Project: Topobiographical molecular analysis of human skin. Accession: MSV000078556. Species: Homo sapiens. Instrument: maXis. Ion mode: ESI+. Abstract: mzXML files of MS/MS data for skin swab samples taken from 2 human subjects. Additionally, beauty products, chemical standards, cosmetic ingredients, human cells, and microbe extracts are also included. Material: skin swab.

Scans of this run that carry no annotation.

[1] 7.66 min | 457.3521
strong (>30%): 455.3336
medium (5-30%): 455.2710 416.2925 378.3538 362.3393 361.3291 215.1020 183.0941 151.0964 143.0049

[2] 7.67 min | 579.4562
strong (>30%): 571.9103 571.4079 570.9124 133.0869
medium (5-30%): 577.3859 441.2241 311.2847 223.1509 177.1126 102.0695

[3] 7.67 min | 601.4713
strong (>30%): 599.4886 598.5000 598.4281 593.9316 593.4282 592.9303 365.1363 221.1359 157.0917 133.0863

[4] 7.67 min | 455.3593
strong (>30%): 435.2067 352.6855 217.1949 214.1031 183.1129 174.1404 161.1356 157.0981 151.0941 95.0854

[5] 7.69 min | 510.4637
strong (>30%): 493.4104
medium (5-30%): 495.4188 494.4131 343.3191 299.2936 284.1832 283.1742 177.1121 133.0862
weak (<5%): 205.1244

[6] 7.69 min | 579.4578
strong (>30%): 571.9188 571.4123 570.9117 133.0862
medium (5-30%): 573.8997 572.4134 305.1640 221.1368 177.1149 124.0809

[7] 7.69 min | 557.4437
strong (>30%): 554.4625 551.3838 549.9008 549.4021 548.9010 133.0852
medium (5-30%): 555.4607 437.2728 371.0974 177.1132

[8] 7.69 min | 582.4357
strong (>30%): 579.9323 579.4260 571.4175 570.9097 133.0870
medium (5-30%): 580.9218 580.4284 573.8947 573.3847 571.9180

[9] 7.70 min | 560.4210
strong (>30%): 558.4155 557.9155 557.4136 549.4024 548.9019
medium (5-30%): 558.9169 551.3756 549.8997 177.1131 133.0863

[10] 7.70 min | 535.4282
strong (>30%): 527.3878 526.8885
medium (5-30%): 532.3886 529.8605 529.3638 527.8810 414.7614 177.1104 141.1101 133.0857

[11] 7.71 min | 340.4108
strong (>30%): 338.1108 163.0734 105.0327
medium (5-30%): 337.0394 301.1423 295.7115 257.2405 191.0089 159.1079 106.0367

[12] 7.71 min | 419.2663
strong (>30%): 405.3575 339.2869 195.1222
medium (5-30%): 340.2898 299.2951 177.1128 133.0854
weak (<5%): 343.3268 151.0971 111.1175

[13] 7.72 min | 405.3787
strong (>30%): 195.1232 133.0857
medium (5-30%): 403.3130 251.0469 211.2420 196.1222 178.1167 177.1131 151.0967 111.1157

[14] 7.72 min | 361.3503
strong (>30%): 163.0741 151.0958 105.0337
medium (5-30%): 300.3003 216.0770 164.0809 155.1816 106.0354 105.0706 90.9781

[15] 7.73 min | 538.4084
strong (>30%): 535.9025 535.4005 526.8873
medium (5-30%): 536.9070 536.4070 529.8672 529.3658 527.8888 527.3875 133.0877

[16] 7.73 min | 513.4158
strong (>30%): 507.3503 505.8759 505.3748 504.8730
medium (5-30%): 508.3557 507.8582 495.3679 177.1098 133.0856 102.0677

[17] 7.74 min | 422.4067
strong (>30%): 405.3572 195.1219
medium (5-30%): 406.3605 381.2035 343.3196 340.2869 299.2901 251.0444 177.1095 133.0863

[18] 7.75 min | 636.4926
strong (>30%): 636.5001 381.1509
medium (5-30%): 633.4166 627.9490 506.3571 477.3012 359.1691 214.1146 169.0515 133.0869

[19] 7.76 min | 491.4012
strong (>30%): 485.3395 483.3625 482.8618
medium (5-30%): 485.8405 483.8647 373.2110 370.7326 362.2236 333.1884 133.0845

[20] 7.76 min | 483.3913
strong (>30%): 481.3531 481.2846 474.3466 371.7390 362.2292 357.3340 274.1776 221.1417 141.1597 125.0942

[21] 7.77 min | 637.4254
strong (>30%): 635.4150 627.9446 620.4827 492.3379 283.1769 265.1786 227.1902 178.0183 175.1323 95.0872

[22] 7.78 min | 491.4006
strong (>30%): 485.3388 483.3622 482.8602
medium (5-30%): 485.8405 484.3667 483.8629 370.7352 362.2250 177.1164
weak (<5%): 373.2104

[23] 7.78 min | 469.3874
strong (>30%): 463.3263 461.3491 460.8497
medium (5-30%): 464.3279 463.8247 461.8516 351.1996 348.7217 340.2076 133.0856

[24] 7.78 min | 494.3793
strong (>30%): 492.3836 491.8747 491.3736 485.3387 483.8671 483.3618 482.8588
medium (5-30%): 485.8445 331.1826 133.0862

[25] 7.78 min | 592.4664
strong (>30%): 590.4094 590.3605 589.4081 586.3934 584.4265 575.4415 318.1993 285.2351 177.1129 133.0862

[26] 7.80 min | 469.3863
strong (>30%): 463.3264 461.3488 460.8479
medium (5-30%): 463.8287 462.3470 461.8518 351.1980 348.7224 340.2074 133.0856

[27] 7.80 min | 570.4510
strong (>30%): 568.4733 568.4459 561.9075
medium (5-30%): 564.8823 564.3814 562.9138 562.4058 561.4205 301.1619 133.0875

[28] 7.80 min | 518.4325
strong (>30%): 483.3672 313.2721 245.1383 227.1273
medium (5-30%): 484.3713 481.3530 246.1395 243.1206 228.1327 177.0904

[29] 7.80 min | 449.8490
strong (>30%): 441.8137 441.3122 438.8360
medium (5-30%): 447.8452 447.3436 439.8376 439.3345 329.1899 210.1147 177.1132

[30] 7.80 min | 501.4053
strong (>30%): 483.3649 313.2749 245.1385 227.1264
medium (5-30%): 484.3730 405.3548 314.2727 243.1254 228.1325 125.0995

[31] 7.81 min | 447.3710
strong (>30%): 441.3141 439.3345 438.8343
medium (5-30%): 441.8100 439.8357 431.3214 329.1900 327.7064 276.1565 133.0852

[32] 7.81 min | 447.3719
strong (>30%): 441.8132 441.3133 439.3358 438.8361
medium (5-30%): 445.3705 439.8347 329.6870 329.1854 318.1955 133.0856

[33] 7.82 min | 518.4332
strong (>30%): 483.3674 313.2740 245.1379 227.1275
medium (5-30%): 484.3673 481.3525 314.2754 246.1409 243.1219 228.1306

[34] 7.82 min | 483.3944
strong (>30%): 481.3560 481.3114 480.3880 435.3682 227.1253 219.1270 195.1239 189.1131 171.0989 133.0829

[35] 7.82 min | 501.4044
strong (>30%): 484.3729 483.3693 405.3550 313.2751 245.1374 227.1283
medium (5-30%): 422.3827 195.1262 125.0957 97.1009

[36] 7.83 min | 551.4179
strong (>30%): 548.9097 548.4107 540.3983 539.8953
medium (5-30%): 549.9150 549.4120 549.3491 542.8785 542.3730 540.8988

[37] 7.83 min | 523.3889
strong (>30%): 517.8788
medium (5-30%): 521.3434 521.2214 518.8824 518.3790 507.4221 392.7478 243.1207 211.0968 133.0861

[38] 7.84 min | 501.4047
strong (>30%): 484.3713 483.3658 313.2708 227.1268
medium (5-30%): 405.3595 246.1476 245.1399 195.1209 189.1106 125.0926

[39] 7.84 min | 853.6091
strong (>30%): 851.6074 808.0008 778.8326 628.3403 495.3774 485.2552 263.1459 213.1614 199.1670 177.1387

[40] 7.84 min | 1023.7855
strong (>30%): 523.3612
medium (5-30%): 1006.5641 550.3881 529.2740 525.3638 524.3646 507.2963 483.3620 428.3422 427.3384

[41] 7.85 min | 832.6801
strong (>30%): 817.5974 816.6133 815.6091 313.3051 133.0856
medium (5-30%): 830.5684 817.6176 479.2301 309.1915 265.1653

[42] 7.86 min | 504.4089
strong (>30%): 496.3718 495.8685
medium (5-30%): 498.3478 497.3768 496.8697 427.3385 422.3769 405.3549 313.2735 133.0871

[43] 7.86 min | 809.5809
strong (>30%): 808.0457 807.8896 807.5764 807.5251 463.2676 407.3153 367.2599 297.2554 272.1784 239.1874

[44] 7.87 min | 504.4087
strong (>30%): 498.3466 496.3689 495.8678
medium (5-30%): 499.3507 498.8445 497.3699 496.8707 427.3385 370.7379 133.0877

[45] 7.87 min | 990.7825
strong (>30%): 974.7130 973.6875 486.2517 485.2430 463.2742 441.2704 383.3142 265.1656 228.1291 121.0683

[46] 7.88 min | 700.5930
strong (>30%): 684.5331 683.5319
medium (5-30%): 685.5330 459.2796 327.2025 309.1895 221.1343 205.1483 177.1093 133.0846

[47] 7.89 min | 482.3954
strong (>30%): 476.3342 474.3565 473.8559
medium (5-30%): 480.3903 476.8311 475.3586 474.8549 463.2711 383.3141 133.0848

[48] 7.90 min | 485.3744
strong (>30%): 485.3742 483.3701 482.3650 481.2533 477.3391 476.8347 476.3327 474.8537 474.3573 473.8527

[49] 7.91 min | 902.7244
strong (>30%): 886.6461 885.6503 231.1949 173.1536 133.0861 115.1104 111.1146
medium (5-30%): 888.6887 887.6688 177.1121

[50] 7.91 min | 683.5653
strong (>30%): 459.2808 357.3364 353.2210 313.3121 309.1887 265.1638 225.2600 221.1341 177.1125 133.0850

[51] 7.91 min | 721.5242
strong (>30%): 719.5306 399.2150 380.2357 359.2838 323.1658 314.0775 199.1223 178.1007 145.1058 109.1216

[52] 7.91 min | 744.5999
strong (>30%): 728.5640 727.5597 503.3073 357.3390 231.1971 221.1377 177.1096 173.1525 133.0878 117.0906

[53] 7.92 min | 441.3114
strong (>30%): 361.3315 151.0965
medium (5-30%): 403.3187 362.3335 299.2971 222.1630 211.2415 133.0869 124.9913 124.0842

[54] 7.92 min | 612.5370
strong (>30%): 596.4792 595.4772
medium (5-30%): 597.4863 371.2292 357.3380 313.3100 265.1639 221.1371 177.1121 133.0863

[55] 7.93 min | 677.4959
strong (>30%): 675.4335 647.2846 365.1334 337.1031 261.0829 255.2277 200.0997 166.9899
medium (5-30%): 334.2748 156.1003

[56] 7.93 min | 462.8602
strong (>30%): 384.3156 383.3137
medium (5-30%): 460.8544 454.3162 453.3356 452.3537 445.3741 385.3335 361.3331 330.2558

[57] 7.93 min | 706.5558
strong (>30%): 703.5640 703.4691 702.5619 585.4329 485.2525 366.1312 365.1387 277.1737 247.2050 227.2041

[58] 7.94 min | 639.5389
strong (>30%): 415.2570 313.3068 265.1627 221.1413 177.1116 133.0861 117.0930
medium (5-30%): 637.4330 357.3414 309.1912

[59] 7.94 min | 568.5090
strong (>30%): 552.4546 551.4514
medium (5-30%): 357.3389 327.2004 283.1780 269.2874 225.2558 221.1424 177.1112 133.0853

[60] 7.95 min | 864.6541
strong (>30%): 862.5808 861.6569 860.6619 821.7484 617.4541 549.3788 530.3704 485.2512 439.3203 169.0800

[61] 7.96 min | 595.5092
strong (>30%): 371.2271 357.3345 313.3097 221.1401 177.1122 133.0861
medium (5-30%): 358.3352 327.2010 265.1646 117.0905

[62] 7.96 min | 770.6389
strong (>30%): 754.5781 753.5728 503.3074
medium (5-30%): 767.5662 755.5873 579.0331 397.2627 265.1582 195.1213 133.0890

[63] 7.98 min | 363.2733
strong (>30%): 167.0386 164.0783 149.0233 105.0440
medium (5-30%): 343.1918 151.0951 129.9880 113.8762 106.0387 99.1169

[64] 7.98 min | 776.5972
strong (>30%): 774.6156 774.5482 773.6042 772.5997 200.1025
medium (5-30%): 774.2842 774.1223 756.5733 215.1515 133.0861

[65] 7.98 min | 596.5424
strong (>30%): 593.4275 551.4639 550.4138 516.4025 515.3966 357.3350 265.1559 133.0844 129.0919 124.0838

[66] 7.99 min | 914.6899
strong (>30%): 312.2957 311.2946
medium (5-30%): 912.6461 910.6621 897.6125 777.5500 643.3096 529.2877 173.1238 135.1220

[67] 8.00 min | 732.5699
strong (>30%): 729.5855 728.5696 712.5486
medium (5-30%): 731.0352 730.5851 427.3360 391.9428 266.1636 230.1092 139.1192

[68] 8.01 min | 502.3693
strong (>30%): 405.3569
medium (5-30%): 406.3607 195.1239
weak (<5%): 423.3882 422.3829 407.3623 299.2935 177.1113 133.0838

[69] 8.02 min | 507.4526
strong (>30%): 427.3394
medium (5-30%): 463.3970 428.3424 283.1760 177.1087 133.0858
weak (<5%): 429.3426 407.3597 406.3610 405.3495

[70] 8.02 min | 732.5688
strong (>30%): 730.5372 729.5853 729.4337 729.3800 728.5765 711.5443 487.4046 343.2836 200.1107 117.0887

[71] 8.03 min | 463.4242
strong (>30%): 419.3719 239.1479 177.1109 133.0853
medium (5-30%): 420.3752 313.3117 225.2568 221.1368 195.1242 183.2101

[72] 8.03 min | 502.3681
strong (>30%): 406.3583 405.3557
medium (5-30%): 422.3841 407.3625 299.2911 195.1223
weak (<5%): 394.3078 211.2469 196.1259 177.1109

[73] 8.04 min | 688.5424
strong (>30%): 686.4614 685.5380 685.4498 684.5468 667.5144 416.2146 261.1115 227.1990 133.0820 109.1007

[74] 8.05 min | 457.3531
strong (>30%): 440.3713 437.3408 416.2960 338.2997 287.1586 238.0971 207.1722 155.0983 149.0246 107.9657

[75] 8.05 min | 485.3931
strong (>30%): 405.3569
medium (5-30%): 483.3615 407.3875 406.3583 326.2573 255.1036 199.1193 195.1225 177.1078
weak (<5%): 450.3501

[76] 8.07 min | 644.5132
strong (>30%): 642.5050 623.5256 427.3376 227.1302 200.0153
medium (5-30%): 642.3174 281.9538 229.1392 141.1078 117.0680

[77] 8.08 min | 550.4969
strong (>30%): 534.4470 533.4404 471.3654 283.1745
medium (5-30%): 535.4437 472.3704 339.3267 221.1373 177.1137 133.0855

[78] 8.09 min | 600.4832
strong (>30%): 135.0448
medium (5-30%): 597.4174 583.3901 580.4740 411.3056 227.2030 206.1320 173.1526 143.0796 136.0921

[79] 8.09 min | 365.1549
strong (>30%): 149.0224
medium (5-30%): 243.1059 167.0370 164.1477 151.0253 135.1105 123.1201 122.0305 121.0278

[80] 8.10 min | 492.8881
strong (>30%): 484.8510 484.3488 482.8757 482.3726 481.8686 301.2175 231.1958 214.1533 173.1541 115.1125

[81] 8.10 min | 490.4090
strong (>30%): 484.8522 482.3722 481.8717 173.1554 115.1120
medium (5-30%): 484.3486 482.8716 473.3636 313.2762 233.1747

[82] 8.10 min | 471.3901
strong (>30%): 469.3513 451.3981 297.2486 233.1723 215.1718 203.1713 195.1250 175.1339 166.1277 117.0939

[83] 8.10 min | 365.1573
strong (>30%): 149.0235
medium (5-30%): 306.9063 290.1447 285.1845 247.2457 243.0991 133.0868 121.0311

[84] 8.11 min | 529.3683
strong (>30%): 450.3886 449.3837 239.1479
medium (5-30%): 527.3650 451.3878 449.4351 221.1402 177.1119 151.1007 133.0853

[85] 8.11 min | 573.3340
strong (>30%): 571.3942 554.9196 495.4437 494.4435 463.3148 437.3410 343.7446 341.3160 287.1217 142.9371

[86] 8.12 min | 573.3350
strong (>30%): 571.4109 570.3035 495.4371 494.4398 493.4077 493.3419 469.3559 283.1671 233.0715 107.0073

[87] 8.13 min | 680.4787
strong (>30%): 677.4570 666.5205 665.5143 603.4536 598.4855 399.2666 383.3512 365.1342 337.1060 227.1274

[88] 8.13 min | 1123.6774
strong (>30%): 573.3049
medium (5-30%): 575.3068 574.3062
weak (<5%): 472.3705 471.3657 454.3600 453.3515

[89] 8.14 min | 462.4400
strong (>30%): 445.3892 195.1224
medium (5-30%): 446.3926 177.1102 133.0855
weak (<5%): 447.3938 423.3201 339.3256 196.1272 107.0711

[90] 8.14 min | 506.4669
strong (>30%): 490.4163 489.4150
medium (5-30%): 492.4247 465.3543 381.3353 239.1491 195.1210 177.1102 135.0920 133.0851

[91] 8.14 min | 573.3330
strong (>30%): 494.4396 142.9375
medium (5-30%): 571.4111 495.4510 493.4099 361.2564 327.2028 230.1185 227.1971 183.1722

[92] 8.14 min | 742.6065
strong (>30%): 725.5463 647.4676 312.2974 311.2923
medium (5-30%): 726.5449 365.1367 269.7208 233.1720 173.1539 133.0845

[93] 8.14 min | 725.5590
strong (>30%): 723.3165 723.1660 722.9521 647.4713 365.1353 315.2978 177.1092 134.0887 133.0852
medium (5-30%): 717.5131

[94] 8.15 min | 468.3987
strong (>30%): 465.4015 449.3802 421.3416 408.3395 405.1638 299.3021 239.1451 222.1393 141.1622 133.0858

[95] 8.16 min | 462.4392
strong (>30%): 445.3881 195.1229
medium (5-30%): 447.3957 446.3915 423.3268 277.2928 177.1105 149.0211 133.0854
weak (<5%): 125.1269

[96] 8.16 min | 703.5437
strong (>30%): 700.5437 694.9932 365.1377 313.2986 177.1115 155.0984 133.0861 124.0794
medium (5-30%): 312.2921 146.0941

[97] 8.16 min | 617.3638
strong (>30%): 615.4655 615.4272 538.3713 537.3809 497.3867 361.2693 265.1030 215.0903 142.9369 101.0642

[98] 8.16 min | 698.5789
strong (>30%): 312.2992 311.2959
medium (5-30%): 695.4946 694.9971 682.5194 681.5146 507.3694 401.2270 337.1061 221.1423

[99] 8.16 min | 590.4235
strong (>30%): 511.4396 510.4359 494.4117 493.4096
medium (5-30%): 587.2622 577.4657 495.4144 405.3587 133.0880 86.1088

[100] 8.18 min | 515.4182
strong (>30%): 513.3527 351.2047 341.3051 315.1777 304.8861 244.1263 213.1195 183.1694 179.1449 168.1532
